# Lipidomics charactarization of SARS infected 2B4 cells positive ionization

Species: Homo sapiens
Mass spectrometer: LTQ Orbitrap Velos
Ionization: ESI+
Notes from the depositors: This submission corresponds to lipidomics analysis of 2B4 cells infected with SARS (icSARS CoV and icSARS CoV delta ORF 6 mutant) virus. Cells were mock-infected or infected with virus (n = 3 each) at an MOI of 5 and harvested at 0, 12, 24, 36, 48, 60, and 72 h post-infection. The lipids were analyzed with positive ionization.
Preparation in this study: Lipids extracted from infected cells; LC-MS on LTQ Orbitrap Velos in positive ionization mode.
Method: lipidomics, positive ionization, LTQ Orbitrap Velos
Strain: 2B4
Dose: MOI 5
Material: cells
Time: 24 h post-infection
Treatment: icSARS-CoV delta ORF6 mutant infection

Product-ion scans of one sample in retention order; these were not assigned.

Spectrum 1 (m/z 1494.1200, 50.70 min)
m/z rel_int
605.6588 0.055
606.6592 0.093
706.5671 0.238
720.6425 0.087
732.5834 0.385
733.6543 0.105
734.6836 0.748
735.5302 0.047
746.6624 0.247
747.6423 0.320
748.6930 0.228
760.5720 1.000
761.6851 0.233
762.7142 0.416
774.6866 0.190
776.7238 0.040
788.7013 0.426
789.6893 0.178
802.6659 0.075
915.6704 0.045
917.7296 0.081
943.8005 0.048
945.7775 0.044
971.8309 0.117
972.7769 0.043
1435.1830 0.127

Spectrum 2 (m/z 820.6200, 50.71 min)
m/z rel_int
184.0077 1.000
552.3568 0.051
679.5902 1.000
761.5844 0.123

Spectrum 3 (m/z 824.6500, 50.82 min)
m/z rel_int
184.0011 1.000
184.9669 0.110
681.6349 0.053
682.6393 0.106
683.6246 0.819
807.5051 0.066

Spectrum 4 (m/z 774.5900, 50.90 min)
m/z rel_int
184.0340 1.000
185.0066 0.095
390.2596 0.099
605.6527 0.045
633.6132 0.290
731.5474 0.124

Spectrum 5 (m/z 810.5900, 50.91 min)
m/z rel_int
184.0174 1.000
184.9263 0.055
625.5637 0.061
627.5618 0.180
655.5893 0.088
669.5753 0.060
750.6146 0.087
751.5519 0.968
752.3529 0.040

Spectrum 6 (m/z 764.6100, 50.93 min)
m/z rel_int
184.0721 1.000
185.0756 0.239
186.0763 0.107

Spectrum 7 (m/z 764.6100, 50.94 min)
m/z rel_int
183.9839 1.000
184.9848 0.293
185.9911 0.133
378.2568 0.082
623.5305 0.115

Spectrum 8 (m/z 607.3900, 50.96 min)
m/z rel_int
265.2322 0.081
266.2397 0.078
267.2466 0.044
495.2912 0.085
551.3724 1.000

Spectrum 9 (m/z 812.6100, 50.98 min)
m/z rel_int
184.0070 1.000
184.9992 0.078
627.5582 0.507
628.5644 0.045
752.5781 0.256
753.5571 0.122
794.6927 0.067

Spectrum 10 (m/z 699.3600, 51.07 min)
m/z rel_int
305.3765 0.088
306.2915 0.053
307.3710 0.061
323.3016 0.589
324.3168 0.344
325.3488 0.261
339.9589 0.115
341.0126 0.040
341.9518 0.092
681.4987 0.112
682.3562 1.000

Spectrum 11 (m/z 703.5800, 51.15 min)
m/z rel_int
184.0163 1.000
339.2805 0.156
340.2767 0.172
364.2452 0.687
365.2498 0.619
647.4832 0.129
685.5801 0.325

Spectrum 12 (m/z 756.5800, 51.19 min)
m/z rel_int
184.0029 0.093
363.2574 0.169
364.2793 0.355
365.2697 0.295
366.2497 0.047
392.2871 0.648
393.2830 1.000
394.2783 0.554
615.5944 0.266
697.5231 0.130
738.6117 0.335

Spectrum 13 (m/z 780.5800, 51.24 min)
m/z rel_int
184.0399 0.087
364.2713 0.546
387.3067 0.061
388.3071 0.122
389.3260 0.096
390.2867 0.291
391.3328 0.108
392.3007 0.251
393.2922 0.311
394.3107 0.157
417.3458 0.299
418.3279 0.139
420.3122 0.055
421.3478 0.076
422.3494 0.047
639.6028 1.000
721.5416 0.052
762.6318 0.262

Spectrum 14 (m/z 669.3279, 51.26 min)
m/z rel_int
277.2352 0.061
295.2540 0.665
339.9632 0.185
529.3737 0.046
612.5865 0.045
613.4587 0.330
650.8738 0.084
652.1035 1.000

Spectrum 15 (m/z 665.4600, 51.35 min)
m/z rel_int
552.3569 0.054
553.3688 0.126
608.4567 0.200
609.4099 1.000

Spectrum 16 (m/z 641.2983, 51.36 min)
m/z rel_int
267.2068 0.542
339.9601 0.186
355.3529 0.052
584.4169 0.069
585.5016 0.095
622.6486 0.134
624.1512 1.000

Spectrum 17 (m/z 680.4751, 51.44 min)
m/z rel_int
184.0934 0.128
185.1861 0.043
311.3333 0.087
324.3369 0.085
369.3416 0.053
557.4271 0.045
567.4464 0.083
568.3615 0.128
623.6118 0.203
624.4470 1.000
625.4652 0.076
645.8336 0.055
662.6874 0.806
663.5980 0.270
671.7742 0.042

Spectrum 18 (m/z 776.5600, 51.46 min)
m/z rel_int
184.0242 0.276
385.2704 0.357
390.2685 0.087
392.2672 1.000
591.5572 0.060
635.5745 0.067
733.5342 0.126
758.5888 0.161

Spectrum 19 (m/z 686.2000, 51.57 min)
m/z rel_int
340.9845 0.086
341.9879 0.048
342.9784 0.108
355.0438 0.117
356.0577 0.073
357.0363 0.151
429.0678 0.446
430.0731 0.367
431.0517 1.000
431.7239 0.043

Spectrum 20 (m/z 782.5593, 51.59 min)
m/z rel_int
184.0103 0.792
364.2159 0.053
365.2604 0.056
392.2980 0.048
393.3131 0.047
599.5212 0.168
627.5704 0.160
640.6951 0.042
641.6181 0.393
723.5245 1.000
724.1399 0.044
764.6644 0.050

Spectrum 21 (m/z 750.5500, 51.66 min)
m/z rel_int
184.0081 0.076
359.2444 0.121
361.2491 0.176
364.2457 1.000
365.2247 0.072
387.2827 0.454
390.2577 0.710
392.2810 0.412
609.5560 0.192
707.5054 0.057
732.5686 0.333

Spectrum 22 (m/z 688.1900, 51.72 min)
m/z rel_int
340.9921 0.046
342.0820 0.043
343.0205 0.151
344.0129 0.063
345.0061 0.062
355.0863 0.062
356.0690 0.062
357.0525 0.214
358.0685 0.086
359.0502 0.107
429.0969 0.153
430.0883 0.252
431.0982 1.000
432.0756 0.580
433.0915 0.926

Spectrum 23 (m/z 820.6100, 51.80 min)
m/z rel_int
184.0315 1.000
552.4150 0.046
679.6014 0.344
760.5913 0.049
761.5713 0.242

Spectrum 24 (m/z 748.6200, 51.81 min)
m/z rel_int
184.0187 0.692
185.0145 0.144
186.0123 0.058
364.2455 0.474
385.2512 0.166
390.2319 0.041
605.5779 0.088
606.6159 0.135
607.5735 1.000
730.5385 0.086

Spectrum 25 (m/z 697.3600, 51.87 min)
m/z rel_int
305.2727 0.184
323.2629 1.000
339.9578 0.228
641.5694 0.052
679.4261 0.088
680.3239 0.843

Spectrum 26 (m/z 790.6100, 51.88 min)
m/z rel_int
184.0337 0.807
185.0174 0.183
186.0141 0.070
605.5798 1.000
649.5376 0.150

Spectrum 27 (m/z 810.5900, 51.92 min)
m/z rel_int
184.0150 1.000
625.5331 0.096
627.5630 0.136
655.5681 0.061
669.6442 0.076
750.5718 0.088
751.5698 0.855

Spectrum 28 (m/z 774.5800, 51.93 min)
m/z rel_int
184.0260 1.000
185.0014 0.084
385.2711 0.047
390.2749 0.168
633.6119 0.257
731.5193 0.200

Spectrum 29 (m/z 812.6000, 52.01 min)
m/z rel_int
184.0146 0.943
185.0058 0.078
627.5503 1.000
628.5585 0.072
752.5614 0.346
753.5616 0.170

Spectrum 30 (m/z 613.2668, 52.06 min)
m/z rel_int
239.1749 0.322
269.2111 0.057
307.3461 0.119
327.2478 0.208
339.9707 0.129
355.0753 0.055
356.0472 0.098
357.0683 0.139
358.0356 0.118
557.4886 0.135
594.5769 0.110
596.1021 1.000

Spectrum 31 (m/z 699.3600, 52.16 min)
m/z rel_int
305.3048 0.082
323.3142 0.354
324.2846 0.204
325.2980 0.286
340.0916 0.050
340.9561 0.052
342.0179 0.080
519.6349 0.047
643.5419 0.042
682.2625 1.000

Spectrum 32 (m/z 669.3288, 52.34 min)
m/z rel_int
277.2621 0.052
295.2508 0.593
339.9655 0.170
612.7436 0.043
613.4619 0.155
650.7175 0.188
652.1047 1.000

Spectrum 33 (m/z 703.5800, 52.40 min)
m/z rel_int
184.0151 1.000
339.2520 0.153
340.2526 0.165
364.2222 0.620
365.2413 0.558
685.5464 0.328

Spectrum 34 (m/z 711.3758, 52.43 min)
m/z rel_int
319.3047 0.183
337.2882 1.000
339.9733 0.210
655.4924 0.117
694.2650 0.757

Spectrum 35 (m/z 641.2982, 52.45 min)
m/z rel_int
249.1927 0.046
254.0203 0.047
267.2054 0.567
307.2592 0.134
308.2893 0.124
339.9654 0.180
355.3260 0.066
584.4600 0.191
585.4502 0.217
622.6458 0.192
624.1512 1.000

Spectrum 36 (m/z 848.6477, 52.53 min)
m/z rel_int
184.0058 1.000
663.6456 0.068
707.6134 0.873
788.6055 0.091
789.5808 0.062
848.6564 0.147

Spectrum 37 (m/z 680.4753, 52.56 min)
m/z rel_int
567.5410 0.065
568.3114 0.085
623.4011 0.304
624.4097 1.000
662.5506 0.156
663.5623 0.058

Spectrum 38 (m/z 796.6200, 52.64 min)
m/z rel_int
184.0646 1.000
655.6445 0.762
736.6140 0.202
737.6100 0.250

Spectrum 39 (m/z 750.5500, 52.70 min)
m/z rel_int
183.9888 0.070
359.2366 0.103
361.2762 0.191
364.2270 1.000
365.2080 0.068
387.2810 0.422
390.2448 0.720
390.8964 0.050
392.2774 0.336
609.5687 0.178
707.5301 0.056
732.5748 0.314

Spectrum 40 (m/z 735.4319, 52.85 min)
m/z rel_int
184.0114 0.813
184.9875 0.207
186.0157 0.056
294.3376 0.055
322.0377 0.233
322.9716 0.063
361.3310 0.122
362.3613 0.344
379.3785 0.316
380.3766 1.000
611.5827 0.056
612.6548 0.043
719.3005 0.658
